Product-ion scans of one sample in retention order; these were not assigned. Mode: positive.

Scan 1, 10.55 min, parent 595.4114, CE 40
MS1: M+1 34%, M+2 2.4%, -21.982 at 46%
strong (>30%): 595.4106
weak (<5%): 117.0077 184.0733 303.7450 303.7627 376.0208 393.7083 465.3469 562.1461

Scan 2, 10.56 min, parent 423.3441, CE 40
strong (>30%): 423.3444
medium (5-30%): 69.0700 85.1011 86.0965 104.1070 124.9997 133.8896 184.0732 208.9489 223.0596 303.7421 303.7595 313.3233 380.9375

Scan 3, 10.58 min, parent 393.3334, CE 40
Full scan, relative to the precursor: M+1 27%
strong (>30%): 393.3332
medium (5-30%): 116.0873 208.9467 213.0902 260.7749 272.7663 303.7452 303.7629 337.0807
weak (<5%): 78.0730 84.8835

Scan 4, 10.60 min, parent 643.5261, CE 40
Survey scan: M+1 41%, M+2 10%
strong (>30%): 643.5255
weak (<5%): 73.0039 81.0698 83.0854 104.9514 105.0663 160.8773 160.8842 184.0727 303.2314 303.7435 342.8528 359.2549 368.4018

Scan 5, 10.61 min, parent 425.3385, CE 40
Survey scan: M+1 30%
strong (>30%): 425.3380
medium (5-30%): 208.9451 303.7558
weak (<5%): 81.0697 93.0698 95.0857 107.0854 184.0735 196.8268 262.1572

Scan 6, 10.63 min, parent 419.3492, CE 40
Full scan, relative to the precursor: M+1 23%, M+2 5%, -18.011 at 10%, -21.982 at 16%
strong (>30%): 86.0964 184.0735 198.9681 208.9400 303.7537 419.3491
medium (5-30%): 69.9835 95.0853 126.8947 143.0165 395.7198

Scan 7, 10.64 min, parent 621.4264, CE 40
strong (>30%): 67.0542 81.0699 120.1182 157.0691 160.1265 167.0581 184.0727 208.9456 230.7769 282.2788 303.7637 340.3560 352.0946 370.3099 472.8452 621.4247
medium (5-30%): 69.9288

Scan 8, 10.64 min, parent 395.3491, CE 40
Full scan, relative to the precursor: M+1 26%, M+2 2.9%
strong (>30%): 395.3485
weak (<5%): 69.0699 81.0699 90.8988 168.8523 303.7599

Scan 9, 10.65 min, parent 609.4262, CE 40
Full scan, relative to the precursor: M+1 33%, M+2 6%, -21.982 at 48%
strong (>30%): 609.4257
medium (5-30%): 184.0730 208.9458 264.2677 303.7591 479.3647
weak (<5%): 62.9988 147.1252 185.2375 205.1774 268.0361 277.3016 280.6956 387.4072 482.8854 555.4108

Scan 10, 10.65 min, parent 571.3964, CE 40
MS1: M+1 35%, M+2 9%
strong (>30%): 303.7532 571.3954
medium (5-30%): 61.9846 89.0597 90.9053 90.9765 184.0732 212.8885

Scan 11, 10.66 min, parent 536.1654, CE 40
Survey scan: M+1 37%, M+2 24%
strong (>30%): 91.0574 167.0552 299.0612 303.7519
medium (5-30%): 148.1310 156.9176 172.0607 225.0428 243.9704 266.9995 281.0518 344.9758 359.0281 359.8586 415.0352 415.4530

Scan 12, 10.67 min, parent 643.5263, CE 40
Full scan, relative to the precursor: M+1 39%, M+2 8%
strong (>30%): 643.5264
medium (5-30%): 184.0732 208.9455 303.7485
weak (<5%): 67.9318 75.0279 257.2935

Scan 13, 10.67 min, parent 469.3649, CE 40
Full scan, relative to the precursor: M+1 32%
strong (>30%): 469.3643
weak (<5%): 54.9785 88.0135 124.9539 125.0000 138.8327 208.9482 303.7459 303.7621 445.6937 464.7506

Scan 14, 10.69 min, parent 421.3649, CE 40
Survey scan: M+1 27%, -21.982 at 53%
strong (>30%): 421.3643
weak (<5%): 60.9829 67.0544 86.0964 102.0195 140.9063 155.0107 169.9779 206.1887 208.9482 303.7491 335.1888 352.8275 400.7816 418.8444

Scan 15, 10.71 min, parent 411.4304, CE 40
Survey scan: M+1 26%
strong (>30%): 76.9165 81.0698 86.0965 99.1034 102.9915 107.9399 129.8856 133.0195 136.9126 161.0757 184.0734 194.7821 201.1278 205.9526 207.2283 261.9829 303.7430 303.7616

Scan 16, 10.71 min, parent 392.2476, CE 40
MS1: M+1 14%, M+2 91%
strong (>30%): 392.2481
medium (5-30%): 57.0477 91.0533 145.9400 149.0231 208.9439 303.7466 390.2311

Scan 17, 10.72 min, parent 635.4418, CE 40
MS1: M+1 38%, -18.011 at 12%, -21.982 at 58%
strong (>30%): 635.4413
medium (5-30%): 95.9722 113.9314 119.1294 184.0739 208.9395 208.9491 232.0648 250.2531 256.9007 303.7605 354.2205

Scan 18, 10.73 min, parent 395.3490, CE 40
strong (>30%): 131.0003 174.9900 189.0055 203.0211 208.9379 208.9494 303.7540 395.3486
medium (5-30%): 77.1111 114.0252 129.9302 140.9845 143.0003 335.2890 379.3947 393.2306

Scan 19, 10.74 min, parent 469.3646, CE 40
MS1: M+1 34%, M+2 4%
strong (>30%): 469.3644
weak (<5%): 53.0622 71.0809 74.9722 81.1147 105.1074 118.0510 208.9455 303.7495 357.3344 373.7223 403.0801 437.2338

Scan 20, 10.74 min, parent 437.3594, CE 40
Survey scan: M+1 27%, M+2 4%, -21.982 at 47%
strong (>30%): 437.3596
weak (<5%): 86.8846 89.0517 100.9156 114.0422 122.0275 137.8971 163.9359 184.0734 192.0574 208.9470 243.3008 268.9901 303.7606 311.9325

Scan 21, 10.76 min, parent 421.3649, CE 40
strong (>30%): 52.0666 56.9650 86.0964 89.0597 130.8542 153.0988 164.8402 184.0733 208.9404 208.9493 227.7619 264.1993 303.7448 421.3656

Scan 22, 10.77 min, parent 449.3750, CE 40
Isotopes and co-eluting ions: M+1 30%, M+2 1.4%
strong (>30%): 98.9843 155.0100 183.0415 449.3745
medium (5-30%): 52.9733 86.0963 112.0071 166.1255 184.0728 207.0287 208.9393 208.9487 223.1248 273.2425 303.7560 414.8853

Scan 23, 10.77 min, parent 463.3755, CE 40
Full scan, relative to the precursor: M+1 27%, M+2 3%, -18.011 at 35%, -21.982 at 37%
strong (>30%): 463.3746
medium (5-30%): 86.0966 184.0735 208.9379 208.9492 223.8269 303.7453 303.7620
weak (<5%): 51.0710 69.9115 232.0515 240.7707 255.2418 259.3149 429.2105 440.8768 459.0920

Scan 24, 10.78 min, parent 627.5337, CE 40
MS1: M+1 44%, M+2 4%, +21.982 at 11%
strong (>30%): 208.9453 303.7535 341.3046 627.5341
medium (5-30%): 50.9836 57.0700 67.0543 70.9573 71.0853 81.0698 86.0962 87.0648 91.0542 95.0855 98.0136 105.0698 131.1228 155.9878 184.0740 202.1705 312.3648 526.1614 537.6164

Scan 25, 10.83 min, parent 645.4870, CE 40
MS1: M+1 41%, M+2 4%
strong (>30%): 67.0543 79.0542 81.0699 91.0541 93.0698 184.0734 208.9477 303.7491 645.4867
medium (5-30%): 72.9442 105.0695 107.0854 117.0695 119.0852 131.0853 150.0186 153.1455 163.1266 204.1322 204.1892 226.9749 228.2706

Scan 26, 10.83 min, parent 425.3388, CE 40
strong (>30%): 425.3384
medium (5-30%): 184.0737 303.7589
weak (<5%): 51.9015 61.9654 85.8653 86.0965 88.0756 172.9527 173.1756 208.9492 363.9538

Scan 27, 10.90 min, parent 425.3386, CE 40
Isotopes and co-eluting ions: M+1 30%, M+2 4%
strong (>30%): 425.3381
weak (<5%): 86.0962 109.1060 151.0882 184.0731 208.9451 303.7436 303.7597

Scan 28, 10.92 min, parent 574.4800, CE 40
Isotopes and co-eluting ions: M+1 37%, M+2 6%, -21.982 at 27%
strong (>30%): 574.4794
medium (5-30%): 57.9280 72.0529 91.0146 126.9506 158.0438 208.9458 280.1124 303.7540 505.3863 549.0068 564.9583
weak (<5%): 66.0422

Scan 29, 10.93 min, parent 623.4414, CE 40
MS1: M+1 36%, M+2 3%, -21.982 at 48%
strong (>30%): 623.4414
medium (5-30%): 67.0542 184.0740 208.9476 303.7440 303.7608
weak (<5%): 50.0635 59.0040 84.0604 105.0694 182.7856 212.2268 221.9524 268.9169

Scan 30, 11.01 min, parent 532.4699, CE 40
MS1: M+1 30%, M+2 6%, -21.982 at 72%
strong (>30%): 532.4692
medium (5-30%): 87.0632 142.0816 159.9565 172.1643 184.0728 208.9403 208.9499 303.7509 360.1963 418.3617 428.9816 449.0546

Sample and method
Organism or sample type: Homo sapiens
Acquired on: Thermo Q Exactive HF-X Orbitrap
Material: monocytes (cultured cells)
Treatment: beta-glucan
Method: reversed phase C18, positive mode
Sample: sample source: Cultured cells; chromatography: Reversed phase; ACQUITY UPLC BEH C18 (100 x 2.1mm,1.7um)
Data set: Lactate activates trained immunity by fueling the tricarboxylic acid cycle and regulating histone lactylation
